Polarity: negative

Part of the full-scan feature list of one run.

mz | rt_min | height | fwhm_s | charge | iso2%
419.677 | 0.36 | 9.7e0 | 9 | - | -
220.824 | 0.37 | 3.2e1 | 24 | - | -
367.705 | 0.37 | 2.3e1 | 15 | - | -
616.639 | 0.37 | 1.9e1 | 8 | - | -
753.487 | 0.37 | 1.7e1 | 7 | - | -
450.758 | 0.37 | 1.5e1 | 13 | - | -
190.881 | 0.39 | 2.6e1 | 13 | - | -
145.891 | 0.39 | 2.3e1 | 4 | - | -
526.682 | 0.39 | 2.2e1 | 7 | - | -
140.897 | 0.39 | 2.2e1 | 6 | - | -
490.753 | 0.39 | 1.7e1 | 5 | - | -
187.886 | 0.39 | 1.6e1 | 9 | - | -
256.814 | 0.39 | 1.4e1 | 16 | - | -
391.808 | 0.41 | 1.7e1 | 10 | - | -
358.712 | 0.43 | 2.6e1 | 16 | - | -
447.660 | 0.43 | 2.2e1 | 16 | - | -
217.821 | 0.43 | 1.8e1 | 11 | - | -
192.883 | 0.43 | 1.3e1 | 9 | - | -
503.613 | 0.44 | 1.6e1 | 7 | - | -
405.705 | 0.44 | 1.5e1 | 16 | - | -
504.608 | 0.46 | 2.5e1 | 8 | - | -
222.823 | 0.46 | 1.8e1 | 6 | - | -
741.478 | 0.46 | 1.7e1 | 13 | - | -
319.761 | 0.46 | 1.6e1 | 8 | - | -
306.859 | 0.46 | 1.3e1 | 8 | - | -
402.702 | 0.48 | 2.3e1 | 10 | - | -
455.678 | 0.48 | 2.2e1 | 8 | - | -
148.897 | 0.48 | 1.7e1 | 11 | - | -
297.789 | 0.48 | 1.6e1 | 12 | - | -
362.713 | 0.49 | 3.9e1 | 7 | - | -
298.790 | 0.49 | 3.2e1 | 10 | - | -
146.893 | 0.49 | 3.2e1 | 14 | - | -
143.894 | 0.49 | 2.5e1 | 23 | - | -
505.599 | 0.49 | 2.0e1 | 7 | - | -
166.887 | 0.49 | 1.9e1 | 16 | - | -
142.892 | 0.49 | 1.6e1 | 9 | - | -
258.819 | 0.49 | 1.5e1 | 11 | - | -
242.858 | 0.51 | 2.1e1 | 10 | - | -
429.783 | 0.51 | 1.6e1 | 6 | - | -
538.709 | 0.51 | 1.5e1 | 5 | - | -
